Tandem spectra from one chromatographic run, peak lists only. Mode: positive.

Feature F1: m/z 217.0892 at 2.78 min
83.0190:363 99.0161:71 101.0313:190 111.0170:547 113.0331:231 118.0389:840 119.0461:136 127.0506:129 132.0567:75 137.0343:71 155.0478:999 156.0511:77 173.0595:426 202.1034:171

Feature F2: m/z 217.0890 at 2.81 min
83.0189:390 88.9926:32 99.0155:88 101.0313:145 111.0170:585 112.0221:32 113.0329:213 118.0386:56 127.0498:168 137.0340:55 155.0475:999 156.0511:45 173.0597:411 217.0881:55

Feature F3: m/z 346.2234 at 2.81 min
72.0490:131 74.0283:94 86.0665:999 132.0768:210 142.0991:237 152.0848:122 185.0514:197 185.1451:295 187.1245:329 197.1099:96 199.1618:119 213.0466:214 215.1212:130 233.1331:274

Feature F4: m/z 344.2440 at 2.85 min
70.0332:129 72.0490:208 84.0505:66 86.0665:999 129.0779:58 132.0768:83 144.0785:74 170.0377:61 183.1287:49 185.1446:713 187.1245:60 213.1420:90 229.1376:307 231.1535:165

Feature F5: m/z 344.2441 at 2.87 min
72.0492:199 84.0505:65 86.0665:999 87.0699:48 129.0772:57 132.0771:86 144.0777:56 170.0383:62 185.1447:571 186.1482:44 213.1420:70 229.1377:44 231.1535:139 288.1133:49

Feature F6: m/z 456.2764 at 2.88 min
86.0663:234 110.0433:40 116.0444:153 120.0545:46 141.0786:100 155.0957:170 156.0548:46 183.0928:150 200.1206:999 201.1059:161 228.1173:348 229.1061:57 229.1362:100 341.2069:42

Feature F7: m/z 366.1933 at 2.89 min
84.0503:96 86.0665:412 110.0426:114 116.0440:103 120.0547:437 128.0819:134 129.0778:191 166.0637:120 170.0406:69 173.1074:999 174.1114:73 185.0787:65 207.0950:69 260.1492:57

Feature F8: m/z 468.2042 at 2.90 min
123.0548:77 152.0339:231 178.0154:38 215.1216:26 256.1046:93 274.1166:197 275.1195:30 292.1281:319 293.1306:51 300.1339:115 318.1450:297 319.1480:55 336.1564:999 337.1595:196

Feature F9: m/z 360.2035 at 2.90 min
72.0491:153 86.0663:220 127.0611:152 141.0774:51 142.0626:374 146.0941:372 166.0649:55 169.0759:135 170.0595:68 187.0880:999 188.0905:62 201.1049:181 261.1300:55 315.1598:50

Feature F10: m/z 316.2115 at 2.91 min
72.0488:485 86.0667:480 120.0545:37 130.0404:49 143.0941:999 144.0980:53 146.0940:768 147.0975:43 157.1109:64 158.0959:116 159.0694:57 170.0384:38 171.0925:86 217.1367:58

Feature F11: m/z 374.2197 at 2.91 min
72.0492:301 86.0664:575 102.0269:252 120.0552:361 138.0678:204 142.0988:194 146.0940:571 156.0798:304 172.0874:271 183.0926:818 188.0508:394 201.1046:999 244.0797:323 372.2182:249

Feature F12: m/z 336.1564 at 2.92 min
120.0549:459 123.0547:46 136.0376:999 137.0398:49 148.0386:483 152.0339:83 177.0817:58 180.0813:84 204.1062:474 205.1084:48 256.1049:46 274.1165:50 292.1297:34 336.1568:47

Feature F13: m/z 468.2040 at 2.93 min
86.0665:79 123.0546:91 152.0337:285 215.1211:83 242.1337:58 256.1052:114 274.1161:253 292.1276:358 293.1309:65 300.1332:128 318.1450:330 319.1485:58 336.1562:999 337.1591:205

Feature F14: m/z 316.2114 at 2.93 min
86.0664:180 98.0685:187 110.0443:102 129.0766:103 130.0250:139 132.0557:176 137.0352:157 143.0937:179 144.0565:119 146.0938:215 158.0952:999 159.0689:238 159.0988:108 170.0386:123

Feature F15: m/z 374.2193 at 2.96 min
72.0491:350 84.0145:153 86.0666:747 102.0273:387 120.0545:240 129.0773:155 146.0941:999 172.0932:193 197.1089:863 201.1049:972 217.1188:145 225.1068:152 229.0997:285 257.1346:634

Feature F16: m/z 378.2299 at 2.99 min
72.0489:105 86.0663:470 103.0263:58 120.0545:999 121.0575:77 132.0766:60 136.0512:138 166.0650:113 176.0865:315 185.1449:382 186.1486:61 221.1110:108 233.1416:123 263.1254:65

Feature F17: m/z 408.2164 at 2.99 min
86.0666:22 109.0740:100 120.0549:74 136.0499:69 141.1034:978 142.1069:102 244.1400:71 276.1683:999 277.1707:163 408.2170:124

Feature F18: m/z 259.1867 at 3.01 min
69.0377:81 86.0665:999 87.0699:66 136.0379:103 146.0943:203 169.0640:27

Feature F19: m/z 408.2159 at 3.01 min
86.0664:55 109.0736:112 120.0547:390 136.0507:144 141.1037:999 142.1068:108 180.0814:72 197.1097:44 244.1391:84 249.1068:50 276.1679:931 277.1709:160 368.2337:42 408.2165:108

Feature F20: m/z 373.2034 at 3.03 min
175.0659:30 188.0750:19 189.0827:714 190.0863:87 201.0840:15 202.0918:30 215.1004:55 216.1065:20 244.1053:18 329.1756:387 330.1790:84 373.2036:999

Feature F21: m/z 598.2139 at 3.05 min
118.0390:143 146.0367:999 157.0384:151 172.0547:134 217.0792:126 236.0906:146 259.0563:223 261.0724:391 265.0722:151 277.0681:319 282.1001:246 302.1017:141 397.1313:110 442.1550:158

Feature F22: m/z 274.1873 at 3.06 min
67.0218:134 73.9924:45 74.0284:503 79.0237:122 81.0394:526 82.0436:33 84.0145:43 93.0410:83 95.0569:999 96.0604:48 102.0270:195 109.0742:105 120.0394:480 210.1681:56

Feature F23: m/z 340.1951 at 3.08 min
100.0469:69 125.9984:128 127.0071:430 128.0454:678 144.0555:90 168.0573:66 170.0734:93 185.0779:999 186.0818:122 196.1507:416 225.1063:380 237.1258:93 296.2029:118 298.1670:150

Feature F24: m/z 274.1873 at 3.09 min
74.0279:392 81.0396:321 84.0132:202 95.0567:999 99.0167:369 102.0263:391 109.0735:219 120.0395:429 130.0398:136 144.0572:264 156.0582:158 168.0587:264 196.0921:123 214.0703:121

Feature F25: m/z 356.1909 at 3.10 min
86.0662:466 102.0634:159 143.0036:903 168.0374:839 169.0444:225 170.0388:425 183.0625:348 187.1244:428 199.1617:235 201.0744:999 202.0795:154 279.1624:691 294.1870:820 312.1985:301

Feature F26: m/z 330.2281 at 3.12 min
86.0665:999 87.0696:49 112.0852:46 128.0455:114 146.0943:443 157.1113:670 172.1116:46 185.1090:49 186.0922:322 187.0954:48 200.1091:125 217.1353:47 252.1801:58 270.1915:90

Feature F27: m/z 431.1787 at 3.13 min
86.0667:150 115.9902:108 127.0864:155 142.0083:801 143.0108:86 143.9870:95 159.0618:999 162.0000:317 170.0057:295 179.0274:192 202.1073:152 245.0424:126 287.1294:212 428.2671:107

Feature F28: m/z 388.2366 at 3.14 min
86.0664:748 102.0271:110 144.0573:109 146.0944:581 168.0594:374 169.0670:351 170.0751:265 182.0754:118 197.1095:524 215.1213:735 257.1347:259 297.1589:221 298.1678:999 299.1718:195

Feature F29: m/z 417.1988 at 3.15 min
86.0668:86 95.0571:49 114.0107:35 142.0082:999 143.0112:68 143.0944:45 144.0558:35 161.9998:63 170.0058:345 199.0353:58 227.0324:40 231.1254:41 245.0428:117 415.2115:35

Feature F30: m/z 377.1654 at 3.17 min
84.0141:115 86.0663:36 109.0735:68 120.0547:44 122.0011:189 127.0861:158 130.0247:68 142.0086:69 159.0618:999 160.0647:89 161.0587:39 173.1070:37 185.0783:64 188.0174:68

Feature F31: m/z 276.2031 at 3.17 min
69.0373:85 73.9924:212 74.0290:262 81.0396:70 83.0553:262 84.0138:236 95.0565:236 97.0726:149 102.0269:999 109.0734:76 120.0400:168 121.0777:66 230.1943:459 276.2021:364

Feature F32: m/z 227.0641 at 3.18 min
140.0256:151 167.0390:999 168.0422:93 185.0509:587 186.0538:53 195.0361:21 213.0474:32 227.0638:25

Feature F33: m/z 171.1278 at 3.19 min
72.0126:999 83.0547:209 89.0413:186 115.0267:24 128.0345:22 151.0222:22 171.1288:186

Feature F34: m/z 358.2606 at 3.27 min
72.0489:165 86.0664:999 146.0939:474 175.0180:149 183.0930:204 185.1448:742 186.1479:74 213.1414:76 245.1700:103 247.0076:188 284.2087:48 293.0527:52 295.0596:161 321.0491:51

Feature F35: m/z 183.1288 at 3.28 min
67.0213:143 72.0489:401 79.0234:146 81.0394:138 91.0250:742 93.0403:412 95.0207:189 95.0563:999 105.0164:138 105.0417:175 109.0741:241 119.0602:326 137.0719:208 147.0583:228

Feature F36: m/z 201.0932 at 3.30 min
67.0221:204 71.0170:77 77.0075:34 79.0236:40 81.0393:84 91.0249:328 93.0407:270 95.0211:55 95.0566:999 96.0604:69 109.0740:196 117.0425:37 119.0594:127 137.0718:105

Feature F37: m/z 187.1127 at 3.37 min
67.0213:171 69.0369:47 77.0087:57 79.0235:442 81.0394:999 91.0254:103 95.0565:209 105.0424:169 107.0579:62 109.0741:71 123.0904:50 144.0574:44 146.0592:122 161.0856:118

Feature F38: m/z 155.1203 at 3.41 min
65.0060:91 67.0214:473 69.0375:114 77.0061:102 79.0234:512 80.0292:64 81.0393:999 82.0437:54 85.0347:124 91.0253:92 93.0407:189 95.0571:942 96.0597:92 105.0168:50

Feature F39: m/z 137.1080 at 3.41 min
65.0054:55 67.0218:364 77.0071:168 78.0108:37 79.0235:711 80.0294:107 81.0392:766 91.0249:154 93.0410:359 94.0459:65 95.0222:78 95.0570:999 96.0603:116 105.0164:107

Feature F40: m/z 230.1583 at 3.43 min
69.0380:556 74.0286:999 81.0396:52 84.0136:45 91.0243:56 93.0415:41 102.0268:103 117.0443:37 120.0396:161 121.0404:39 127.0072:54 129.0434:63 131.0614:50 145.0387:37

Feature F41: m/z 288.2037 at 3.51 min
84.9983:999 105.0417:66 109.0732:50 127.0057:51 131.0598:69 144.0791:90 145.0776:106 147.0928:61 159.0937:58 187.1270:73 227.1248:61 256.0227:174 258.0191:62 288.2034:97

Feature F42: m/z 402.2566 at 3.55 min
95.0563:9 120.0534:18 121.0751:9 142.1005:14 147.0602:13 173.1033:12 174.1267:14 202.1231:9 300.1844:40 301.1923:23 312.1836:12 331.1961:12 400.2413:148 402.2565:999

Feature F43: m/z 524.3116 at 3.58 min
127.0069:134 145.0192:33 209.0926:111 385.2236:20 403.2335:154 404.2354:46 421.2453:999 422.2487:272 423.2460:82 437.2422:31 465.2359:24 480.3208:493 481.3237:154 482.3254:50

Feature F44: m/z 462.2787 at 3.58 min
136.0377:21 330.1968:57 331.2016:10 348.2080:28 416.2692:10 426.2585:21 427.2612:12 444.2689:434 445.2726:127 446.2762:19 460.2660:23 462.2802:999

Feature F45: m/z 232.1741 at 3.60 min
71.0538:107 73.9927:319 74.0288:265 84.0148:344 102.0269:999 105.0419:110 128.0365:81 133.0769:76 147.0934:77 159.0948:95 173.0630:90 186.1661:303 200.0513:257 230.1727:159

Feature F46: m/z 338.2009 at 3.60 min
95.0567:9 208.0940:13 209.1019:68 210.1073:19 222.1109:20 223.1153:8 234.1118:43 235.1167:15 236.1287:7 266.1986:8 282.2291:10 284.2104:12 336.1854:121 338.2013:999

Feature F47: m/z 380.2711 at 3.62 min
182.1337:999 183.1370:120 224.1479:32 380.2710:737

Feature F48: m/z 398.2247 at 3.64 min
112.0489:33 168.0595:17 182.1336:116 196.1510:27 240.1789:19 266.1392:46 284.1515:198 285.1552:41 333.2309:39 334.2331:30 380.2144:67 380.2720:26 396.2349:22 398.2250:999

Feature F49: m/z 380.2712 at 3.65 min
182.1338:999 183.1369:113 224.1469:27 380.2702:549

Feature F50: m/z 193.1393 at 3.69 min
77.0075:100 91.0252:527 93.0407:364 105.0420:415 107.0583:841 119.0337:139 119.0590:292 131.0591:107 133.0765:445 135.0188:101 135.0930:999 136.0966:98 137.0719:125 175.1256:129

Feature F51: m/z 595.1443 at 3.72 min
119.0231:32 141.0687:23 147.0204:679 148.0237:47 151.0882:25 165.0327:46 287.0424:999 288.0461:172 289.0494:22 293.1979:27 363.2448:41 460.2772:31 592.3334:53 593.3245:108

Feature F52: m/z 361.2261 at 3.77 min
93.0407:46 135.0921:46 147.0569:50 159.0953:49 200.1079:49 227.0534:62 255.0486:154 259.0440:111 273.0621:249 283.0471:148 301.0588:999 302.0623:209 359.1750:42 361.2257:619

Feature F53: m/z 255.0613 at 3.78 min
105.0041:23 105.0425:30 107.0569:27 124.0142:57 127.0064:31 154.0421:185 155.0407:26 181.0560:999 182.0586:102 209.0528:603 210.0572:58 227.0646:859 228.0678:72 255.0618:25

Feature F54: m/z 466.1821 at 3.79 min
124.0136:987 125.0189:100 131.0600:99 137.0355:999 138.0387:105 159.0576:127 169.0440:77 175.0526:69 189.0711:121 191.0866:75 201.0733:174 219.0837:156 464.2946:85 466.1832:199

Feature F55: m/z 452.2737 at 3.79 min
105.0417:179 171.0967:25 173.0748:28 187.0901:46 211.0948:111 213.1104:24 239.1237:21 281.1764:72 282.1787:23 299.1865:23 449.2469:33 449.2956:24 450.2551:29 452.2749:999

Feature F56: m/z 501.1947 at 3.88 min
114.0759:150 114.1008:78 154.1115:124 180.0935:208 233.0647:80 261.0614:90 371.1142:78 398.1607:121 440.1741:181 454.2886:118 457.2049:271 498.2793:216 499.2830:999 501.1986:94

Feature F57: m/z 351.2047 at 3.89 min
105.0432:229 107.0577:260 109.0753:221 119.0595:244 121.0749:245 131.0619:231 133.0769:191 144.0211:233 145.0783:214 147.0927:223 171.0954:190 266.1405:285 284.1513:189 351.2036:999

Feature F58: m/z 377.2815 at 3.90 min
109.0738:120 119.0579:108 123.0535:106 133.0767:95 145.0777:82 159.0950:85 175.1295:86 182.1317:148 243.1570:137 259.1524:150 261.1692:177 305.2337:109 357.1954:285 375.2059:999

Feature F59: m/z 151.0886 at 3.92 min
67.0223:219 77.0080:276 79.0232:567 81.0393:314 91.0249:999 93.0412:165 95.0210:233 105.0165:180 105.0423:782 107.0581:280 109.0369:212 117.0433:91 133.0761:130 151.0883:125

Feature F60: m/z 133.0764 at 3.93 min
77.0075:225 79.0235:122 86.0659:55 91.0240:311 95.0215:38 103.0265:286 105.0175:68 105.0422:999 106.0452:142 115.0286:132 117.0413:37 118.0509:42 131.0585:100 133.0771:64

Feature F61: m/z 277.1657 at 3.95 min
93.0406:402 107.0210:571 107.0572:406 121.0746:742 123.0538:509 133.0407:455 145.0773:468 147.0570:869 159.0575:519 161.0733:532 173.0747:999 176.0983:592 229.1429:940 275.1503:967

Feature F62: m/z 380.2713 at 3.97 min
95.0568:25 154.1367:22 155.0842:25 182.1338:999 183.1371:122 380.2712:307

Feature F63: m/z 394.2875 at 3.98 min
161.0378:38 182.1339:999 183.1370:119 224.1475:39 394.2876:785

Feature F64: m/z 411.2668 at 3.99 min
95.0554:67 133.0763:62 142.0980:94 182.1341:999 183.1348:137 198.0717:78 240.1795:144 266.1398:104 298.1664:200 394.2872:120 408.3027:125 409.2097:71 409.2499:121 409.3033:88

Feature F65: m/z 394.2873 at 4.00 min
154.1378:21 182.1339:999 183.1378:129 196.1501:34 224.1478:39 394.2876:608

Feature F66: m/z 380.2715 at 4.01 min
105.0414:43 119.0584:34 121.0753:32 137.0730:41 145.0792:33 147.0554:40 147.0957:35 173.0729:31 182.1337:999 183.1364:120 232.0977:32 254.1584:76 378.2267:51 380.2715:389

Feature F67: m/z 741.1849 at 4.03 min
119.0229:49 147.0207:999 148.0242:101 165.0331:60 287.0421:223 288.0450:39

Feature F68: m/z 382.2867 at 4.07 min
107.0579:70 123.0919:46 136.0398:59 157.0788:48 181.0810:53 182.1337:999 183.1367:154 195.0968:199 196.0997:47 197.0789:58 222.1666:166 295.2136:69 380.2697:141 382.2860:435

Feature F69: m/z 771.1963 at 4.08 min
119.0228:41 145.0052:25 147.0206:999 148.0237:91 165.0326:57 177.0338:161 287.0423:40 317.0539:230 318.0566:40 353.2200:31 473.1526:25

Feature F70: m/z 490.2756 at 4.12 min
151.0890:757 155.0842:203 246.1317:247 274.1670:691 293.1974:999 294.2019:201 320.1758:980 335.2082:215 426.2560:233 444.2675:486 445.2703:250 449.3318:318 487.3089:225 490.2756:247

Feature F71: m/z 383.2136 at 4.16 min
143.0622:53 155.0636:49 157.0788:105 169.0798:92 171.0953:125 181.0800:97 183.0968:123 195.0976:999 196.1017:167 197.1117:74 209.1145:121 221.1158:59 223.1305:99 265.1799:102

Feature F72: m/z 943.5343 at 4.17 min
129.0295:119 140.9942:200 147.0420:144 159.0066:99 163.0372:117 203.1606:215 217.1765:111 405.3437:173 423.3552:995 424.3591:321 441.3673:999 442.3695:308 599.3929:180 600.3954:90

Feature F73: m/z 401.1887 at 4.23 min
105.0423:323 131.0612:232 133.0766:211 147.0568:331 147.0939:230 149.0713:412 159.0930:295 161.0741:216 161.1096:352 171.0952:205 175.0906:478 187.0560:999 189.1060:504 285.2074:382

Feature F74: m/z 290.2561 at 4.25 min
74.0282:21 88.0459:168 118.0606:92 119.0610:25 122.0548:47 242.2320:999 243.2347:124 272.2454:38 290.2558:418

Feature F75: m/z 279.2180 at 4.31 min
81.0386:150 91.0248:110 93.0409:135 95.0573:241 105.0421:108 107.0575:175 109.0747:75 119.0591:129 121.0750:129 133.0760:148 135.0945:74 147.0922:71 159.0953:75 277.1637:999

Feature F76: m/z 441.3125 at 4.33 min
81.0384:58 95.0555:46 105.0408:32 109.0732:49 121.0758:41 133.0762:39 147.0944:44 165.1432:51 173.0768:37 261.1350:42 287.2245:37 439.2060:40 439.2599:66 441.3118:999

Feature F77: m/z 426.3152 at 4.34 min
81.0398:32 95.0566:66 123.0543:50 135.0913:25 155.0827:42 182.1338:999 183.1368:126 298.2408:37 394.2871:178 395.2917:48 426.3148:299

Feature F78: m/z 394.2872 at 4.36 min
70.0331:21 95.0569:21 137.0711:24 155.0833:24 182.1337:999 183.1368:129 351.1759:20 394.2871:288

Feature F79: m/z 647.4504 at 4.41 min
333.1933:109 334.1970:30 335.2085:999 336.2126:225 337.2209:38

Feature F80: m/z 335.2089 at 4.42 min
95.0570:119 105.0428:125 107.0574:145 109.0746:150 131.0595:183 133.0754:116 145.0778:165 149.0725:160 157.0772:124 171.0963:135 269.1752:134 287.1883:126 333.1943:138 335.2083:999

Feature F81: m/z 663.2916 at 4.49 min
81.0381:28 95.0568:37 154.9875:39 263.2228:28 331.0713:36 335.2089:171 336.2141:33 337.2637:999 338.2667:263 339.2692:34 347.2442:38 349.1878:39 351.1793:44 369.1868:38

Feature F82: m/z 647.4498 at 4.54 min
331.1778:273 332.1805:212 333.1878:57 335.2089:999 336.2123:261 337.2243:135 337.2625:117 338.2276:21 338.2671:21 437.1850:35

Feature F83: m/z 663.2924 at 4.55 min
95.0568:21 98.9558:37 154.9877:224 173.0002:42 211.0186:38 229.0300:61 234.9600:45 247.0418:34 290.9900:38 309.0012:23 337.2634:999 338.2669:250 339.2691:29 473.2621:25

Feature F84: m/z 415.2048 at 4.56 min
91.0250:48 107.0581:117 119.0593:999 120.0629:114 133.0399:30 135.0559:150 195.0979:21

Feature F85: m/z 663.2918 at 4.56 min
95.0567:25 98.9556:35 154.9878:227 172.9999:44 211.0184:41 229.0303:70 234.9604:48 247.0419:42 290.9901:39 309.0024:27 337.2629:999 338.2664:259 339.2692:27 473.2622:24

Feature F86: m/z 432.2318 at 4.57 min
91.0252:54 95.0554:36 105.0414:40 107.0581:326 111.0176:49 119.0591:999 120.0627:80 121.0747:45 129.0296:48 135.0560:673 135.0924:44 136.0589:66 176.1225:57 179.1220:42

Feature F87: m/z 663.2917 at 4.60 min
154.9882:242 300.2789:104 318.2888:554 319.2936:100 335.2083:187 337.2250:261 337.2636:999 338.2659:229 347.2466:80 349.2251:174 351.1802:220 353.1923:398 369.1862:270 371.2010:367

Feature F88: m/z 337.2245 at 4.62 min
105.0424:21 120.0543:157 121.0742:19 128.9928:33 131.0605:37 134.0718:95 147.0905:22 159.0942:20 173.1118:27 176.1227:722 177.1262:85 283.0464:63 335.2102:91 337.2250:999

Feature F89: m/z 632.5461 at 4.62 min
282.2664:139 283.2694:25 300.2778:197 301.2810:40 318.2893:999 319.2925:197 320.2960:26

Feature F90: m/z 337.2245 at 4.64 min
107.0582:81 119.0615:57 120.0554:96 121.0746:107 135.0933:101 147.0936:107 149.1081:84 161.1100:110 176.1231:481 255.1950:75 291.2185:88 301.2047:118 335.2084:999 337.2242:209

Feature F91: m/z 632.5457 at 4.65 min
282.2661:131 283.2697:33 300.2777:185 301.2819:36 318.2893:999 319.2922:194 335.2090:40 473.1934:25

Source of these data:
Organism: Suillus umbonatus
Instrument: impact HD
Setting: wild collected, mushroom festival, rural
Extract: methanol
Material: mushroom fruiting body tissue
Project: Mount Pisgah Mushrooms 2019 Samples
